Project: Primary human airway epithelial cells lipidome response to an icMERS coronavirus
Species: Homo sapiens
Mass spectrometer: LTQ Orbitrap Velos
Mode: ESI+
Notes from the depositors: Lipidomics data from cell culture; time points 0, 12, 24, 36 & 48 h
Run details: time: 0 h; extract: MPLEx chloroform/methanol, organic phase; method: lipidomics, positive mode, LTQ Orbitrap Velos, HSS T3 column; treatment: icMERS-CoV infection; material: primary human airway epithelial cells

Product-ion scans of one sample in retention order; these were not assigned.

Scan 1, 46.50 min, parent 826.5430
over 60%: 184.0728
25 to 60%: 227.2000, 255.2311
5 to 25%: 228.2034, 229.2057, 256.2348, 257.2378
up to 5%: 104.1069, 124.9997

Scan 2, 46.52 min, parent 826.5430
over 60%: 256.2444, 808.6741
25 to 60%: 184.0424, 227.2073, 228.1975, 255.2408, 767.6100, 809.6603
5 to 25%: 641.6142, 685.7356, 741.7308, 766.7441, 768.7488, 790.6371

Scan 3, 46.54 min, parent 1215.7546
over 60%: 1197.8319
25 to 60%: 685.4937, 695.6354, 713.6066, 853.5464, 857.6935, 870.7046, 890.6252, 907.6564, 923.7943, 1122.0602, 1155.9343, 1174.3925, 1188.7742

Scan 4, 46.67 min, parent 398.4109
over 60%: 299.1135, 380.3439
25 to 60%: 381.3098
5 to 25%: 199.0976, 281.3357, 338.2946, 352.2859, 353.4225, 368.4366
up to 5%: 326.2581, 340.2017, 342.3140, 356.4230, 362.3271

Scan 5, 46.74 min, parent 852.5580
over 60%: 286.9897
5 to 25%: 184.0725, 305.0016
up to 5%: 106.8889, 106.9269, 154.1027, 179.0807, 231.1756, 447.1143, 451.7386, 500.2626, 530.3561, 637.1931, 842.2681

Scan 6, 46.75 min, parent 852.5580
over 60%: 286.9331
5 to 25%: 527.9282, 597.3068, 667.5718, 700.6879, 792.6700, 793.6160, 794.4855, 816.6437, 834.5626, 835.4808
up to 5%: 496.2043, 763.3500, 809.9941

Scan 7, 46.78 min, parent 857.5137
over 60%: 282.9865
25 to 60%: 575.5587, 597.5493
5 to 25%: 615.5623
up to 5%: 265.0106

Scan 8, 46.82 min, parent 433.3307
over 60%: 275.0836, 289.0980
25 to 60%: 127.0591, 141.0483, 148.9819, 415.3839
5 to 25%: 85.1153, 99.0707, 293.1281, 307.2381, 321.1049, 416.3216
up to 5%: 323.0038, 375.3977

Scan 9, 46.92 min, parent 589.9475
over 60%: 529.9219
25 to 60%: 573.4891
5 to 25%: 530.7532, 547.9946, 571.5416, 572.5237
up to 5%: 531.5740, 532.5165, 534.4825, 581.6761

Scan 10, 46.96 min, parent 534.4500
over 60%: 474.8704
25 to 60%: 347.9217, 475.8714, 492.8805
5 to 25%: 288.9080, 300.9100, 304.9027, 317.9132, 322.9141, 365.9313, 415.8567, 431.8506, 433.8676, 493.8816

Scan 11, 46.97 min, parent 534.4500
over 60%: 516.5228
25 to 60%: 447.2508, 473.9837, 517.4936
5 to 25%: 415.8422, 471.5049, 475.0220, 476.2623, 478.2980, 491.9204, 492.8028, 498.5988, 506.4938, 515.5108

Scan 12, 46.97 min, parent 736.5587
over 60%: 184.0729
5 to 25%: 95.0854, 185.0767, 186.0766, 551.4963
up to 5%: 102.9928, 109.1011, 177.0385, 212.0611, 249.1597, 395.3546, 532.6546

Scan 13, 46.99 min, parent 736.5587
over 60%: 551.5198
25 to 60%: 678.5814
5 to 25%: 184.0573, 390.3517, 475.3780, 549.5773, 550.6490, 677.5515, 718.6208, 719.5181
up to 5%: 601.5128, 693.4335, 700.6169, 701.6066

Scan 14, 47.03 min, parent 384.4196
over 60%: 366.4238
5 to 25%: 212.2607, 356.4421, 367.3331
up to 5%: 103.1022, 175.1030, 323.3330, 337.2768

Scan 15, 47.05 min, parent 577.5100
over 60%: 237.1788, 238.1932, 265.2441, 266.2395, 559.6282
25 to 60%: 322.2230, 502.5958
5 to 25%: 135.0376, 219.1738, 220.1907, 248.2094, 267.1337, 321.2863, 503.5766

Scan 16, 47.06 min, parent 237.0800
over 60%: 195.0359
25 to 60%: 116.9680
5 to 25%: 134.9785, 237.0829
up to 5%: 152.9891

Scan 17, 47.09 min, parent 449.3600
over 60%: 141.0961, 142.0670, 290.1264, 291.1235, 308.1798, 309.1567, 431.4131
25 to 60%: 85.0833, 99.0680, 289.0509
5 to 25%: 86.0789, 143.1483, 307.2322, 391.3868

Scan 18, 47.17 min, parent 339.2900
over 60%: 265.2610, 321.3011
25 to 60%: 247.2632
5 to 25%: 81.0833, 83.1089, 95.0905, 109.0835, 111.1003, 121.0782, 123.0747, 135.0961, 149.0865, 303.3058, 322.2534

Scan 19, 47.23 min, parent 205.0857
over 60%: 148.9674
25 to 60%: 188.2076
5 to 25%: 104.0702, 105.0251, 135.0562, 145.9675, 148.1820, 163.1611, 163.9918, 169.0441, 177.2043, 187.2079
up to 5%: 147.0428, 173.0876

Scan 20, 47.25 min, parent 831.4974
over 60%: 282.9902
25 to 60%: 549.6118, 571.5097
up to 5%: 265.0281, 283.8739, 572.1298, 575.3341, 589.6053, 813.6536

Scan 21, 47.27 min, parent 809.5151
over 60%: 724.5294, 750.5345, 791.6173
25 to 60%: 184.0130, 668.6705, 678.6235, 749.5873, 751.4717
5 to 25%: 185.0780, 624.7759, 679.6595, 706.8992, 734.4869, 774.5945

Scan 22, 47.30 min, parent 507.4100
over 60%: 489.5094
5 to 25%: 225.0612, 253.0941, 329.3817, 447.4797, 448.4530, 451.4329, 461.5369, 471.5368, 477.5133, 490.4326
up to 5%: 449.3685, 450.2283, 499.0507

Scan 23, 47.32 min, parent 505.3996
over 60%: 487.5158
5 to 25%: 137.0167, 183.0179, 277.2060, 282.0641, 288.0535, 320.2756, 347.1576, 375.0965, 415.3655, 447.8703, 475.5372, 486.8804, 496.7984

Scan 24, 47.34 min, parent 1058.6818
over 60%: 572.5763
25 to 60%: 734.5601, 896.6251
5 to 25%: 554.6158, 998.3522, 1040.7904
up to 5%: 536.6406, 555.3546, 637.2834, 746.7129

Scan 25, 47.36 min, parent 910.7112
over 60%: 575.5456
25 to 60%: 853.5850
5 to 25%: 700.5266, 791.6294, 812.5663, 826.6588, 850.4243, 892.7091, 893.7233
up to 5%: 576.6318, 748.5342, 794.7188, 851.7330, 874.6493

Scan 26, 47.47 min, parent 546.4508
over 60%: 447.4517, 529.4466
25 to 60%: 528.5645
5 to 25%: 488.4414, 527.5630
up to 5%: 346.2115, 399.3044, 403.2834, 446.5465, 483.4207, 486.3898, 487.5622, 511.0710, 530.7208

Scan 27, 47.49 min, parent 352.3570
over 60%: 226.2047, 240.2274, 254.2545, 268.2538, 282.2284, 296.2816, 303.2642, 321.3801
25 to 60%: 141.9982, 170.1882, 184.2100, 198.2498, 212.1455, 334.2339

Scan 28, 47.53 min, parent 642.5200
over 60%: 280.1885, 363.3797, 599.5062, 624.4691, 625.4655
25 to 60%: 518.5205
5 to 25%: 292.3322, 308.1310, 335.3281, 378.3450, 582.1731, 584.4833, 586.4599, 598.6212

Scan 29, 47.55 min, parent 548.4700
over 60%: 530.4418
25 to 60%: 531.4774
5 to 25%: 135.1152, 237.2254, 239.2379, 293.2839, 313.3620, 390.4254, 449.4549, 488.4439, 489.3916, 512.7700, 517.0329, 532.2849

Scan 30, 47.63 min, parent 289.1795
over 60%: 229.1553, 271.2605
25 to 60%: 163.1591, 191.2047, 272.2057
5 to 25%: 163.8885, 171.1881, 225.1396, 230.0983, 231.0749, 245.0858, 247.2767, 254.1453, 257.1380

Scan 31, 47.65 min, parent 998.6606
over 60%: 512.5646, 879.6633
25 to 60%: 674.5569
5 to 25%: 413.0851, 494.6603, 641.4749, 739.7239, 819.2615, 836.6774, 880.6492, 909.3607, 966.8967, 980.8105, 981.5742

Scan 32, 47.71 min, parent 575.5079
over 60%: 339.3181
5 to 25%: 219.2159, 237.2253, 265.2575, 321.2943, 339.9811
up to 5%: 135.0980, 149.0964, 247.2684, 263.2570, 319.3224, 337.3303, 501.5266, 557.5529

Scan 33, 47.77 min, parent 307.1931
over 60%: 148.9851
25 to 60%: 166.9362, 289.1742
5 to 25%: 85.0521, 141.1168, 210.2552, 247.2560, 250.2971, 251.1353
up to 5%: 99.1084, 109.0465, 123.0788, 261.1088, 290.2039

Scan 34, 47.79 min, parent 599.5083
over 60%: 313.3004
25 to 60%: 339.2864
5 to 25%: 269.2677, 311.2616, 337.2900, 543.3889, 581.7039, 582.6021
up to 5%: 314.2404, 319.2665, 343.4043, 367.3346, 541.8428, 590.8870

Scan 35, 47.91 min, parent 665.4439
over 60%: 541.6055, 647.6470
25 to 60%: 607.6443, 609.5437, 630.6918, 648.5950
5 to 25%: 469.4458, 470.4061, 471.4296, 545.3768, 589.4526, 605.6060, 606.6814, 620.7347

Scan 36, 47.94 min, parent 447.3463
over 60%: 141.0723, 289.0798
25 to 60%: 307.1322
5 to 25%: 85.0954, 99.0587
up to 5%: 148.9669, 287.9220

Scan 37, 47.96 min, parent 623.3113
over 60%: 606.2040
25 to 60%: 267.1972, 322.0036
5 to 25%: 567.3768, 604.8296
up to 5%: 249.2536, 563.4232

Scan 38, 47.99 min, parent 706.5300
over 60%: 184.0730
5 to 25%: 185.0767, 186.0774

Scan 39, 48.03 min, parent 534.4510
over 60%: 447.4850, 516.5189, 517.5386
25 to 60%: 422.0833
5 to 25%: 340.1712, 358.4448, 446.8435, 474.9143, 476.5619, 479.2344, 488.5100, 499.2776, 506.4936, 525.0831

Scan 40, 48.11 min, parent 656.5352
over 60%: 294.1210
25 to 60%: 363.2887, 638.4985, 639.4560
5 to 25%: 515.5493, 598.4867, 600.4393, 601.4953, 621.4435
up to 5%: 537.8341, 593.5055, 596.4910, 613.1923, 647.6877

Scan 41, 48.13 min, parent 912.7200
over 60%: 894.7600
25 to 60%: 576.6445, 577.6550, 652.6066, 726.5892, 727.6411, 750.7073, 751.4481, 811.7849, 827.4061, 852.6595, 854.7192, 895.6473
5 to 25%: 793.6296

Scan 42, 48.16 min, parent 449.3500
over 60%: 141.0643, 290.1709, 291.1632
25 to 60%: 142.1002, 289.2166, 431.4506
5 to 25%: 86.0695, 99.0659, 100.1347, 143.0911, 308.2102, 309.1742, 391.4156
up to 5%: 413.3788

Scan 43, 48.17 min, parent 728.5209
over 60%: 184.0336, 668.5099
25 to 60%: 669.4885
5 to 25%: 544.4928, 667.7283
up to 5%: 543.5339, 545.4833

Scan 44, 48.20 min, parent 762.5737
over 60%: 577.5675
5 to 25%: 184.0539, 575.5563, 576.6305, 621.6111, 703.5651, 704.5767, 744.7524
up to 5%: 264.3069, 475.4195, 502.6646, 578.4944, 702.5974, 745.6462

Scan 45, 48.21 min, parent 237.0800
over 60%: 116.9679, 195.0358
5 to 25%: 134.9784, 237.0829
up to 5%: 152.9889

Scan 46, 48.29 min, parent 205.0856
over 60%: 149.0202, 163.1247
25 to 60%: 104.1024, 105.1192, 135.0764, 148.1735, 177.0994, 187.0986, 188.1898
5 to 25%: 145.1396, 146.1822, 146.8892, 149.8125, 201.0979

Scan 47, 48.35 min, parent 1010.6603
over 60%: 992.7415
5 to 25%: 506.6187, 726.7340, 727.7052, 738.3910, 769.1808, 798.6356, 830.9423, 898.8578, 925.7345, 928.8375, 950.7583, 981.4047, 991.6423

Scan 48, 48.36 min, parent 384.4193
over 60%: 212.1892, 366.3969
25 to 60%: 103.0316, 356.4237
5 to 25%: 175.0314, 268.3366, 282.3018, 299.0703, 300.2591, 337.2554, 367.3560
up to 5%: 338.3145, 349.1749

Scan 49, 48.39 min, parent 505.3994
over 60%: 487.4624
25 to 60%: 469.5570
5 to 25%: 256.0216, 285.2345, 289.2479, 303.2690, 343.3446, 351.3429, 365.4123, 417.4883, 445.5381, 449.5042, 451.4248, 490.7784

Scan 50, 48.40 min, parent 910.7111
over 60%: 575.5669, 893.5913
25 to 60%: 648.6215, 727.6132, 791.6010, 852.6960
5 to 25%: 283.1658, 649.7182, 650.6999, 726.6353, 784.8079, 825.5236, 853.4154, 892.7734

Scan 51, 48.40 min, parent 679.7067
over 60%: 184.0730, 340.3570
5 to 25%: 185.0767
up to 5%: 124.9997

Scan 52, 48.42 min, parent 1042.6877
over 60%: 556.5526
25 to 60%: 718.5934, 880.6128
5 to 25%: 538.5438, 1024.6775

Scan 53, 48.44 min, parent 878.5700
over 60%: 286.9894
5 to 25%: 184.0725, 304.9993, 479.9966
up to 5%: 491.9472, 505.3564, 508.4768, 544.0591, 553.3748, 560.1920, 609.4756, 683.0112, 831.1575

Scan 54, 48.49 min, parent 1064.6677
over 60%: 902.7534
25 to 60%: 903.7418

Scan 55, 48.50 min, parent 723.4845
over 60%: 540.4747
25 to 60%: 664.4672
5 to 25%: 146.9813, 184.0731
up to 5%: 695.6960

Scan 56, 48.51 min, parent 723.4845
over 60%: 664.5182
5 to 25%: 663.5114, 705.5640, 706.5728
up to 5%: 184.0814, 443.3025, 540.5637, 625.6459, 647.6482, 665.5681

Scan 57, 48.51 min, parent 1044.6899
over 60%: 882.5948
25 to 60%: 99.1309, 108.8632, 298.8812, 446.9820, 475.9266, 556.2549, 560.0424, 594.4432, 936.1987

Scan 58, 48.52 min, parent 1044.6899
over 60%: 557.6190, 558.6116, 882.7606
25 to 60%: 556.5887, 719.6989, 720.6112
5 to 25%: 538.6370, 539.6083, 540.6185, 718.6322, 881.0687, 881.7871, 883.5603, 1026.8007

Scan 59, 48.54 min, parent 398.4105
over 60%: 299.2233, 380.3480
25 to 60%: 356.3956, 381.2766
5 to 25%: 199.0675, 282.3406, 323.3625, 324.3286, 338.4090, 352.4345, 354.3115, 363.3154, 370.4429, 389.9472

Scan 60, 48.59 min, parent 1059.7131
over 60%: 1042.0760
25 to 60%: 760.0435, 825.8019, 999.9736
5 to 25%: 613.6272, 726.6781, 770.7156, 778.7070, 799.7126, 900.3313, 941.6440, 962.0674, 1025.0831, 1043.0463
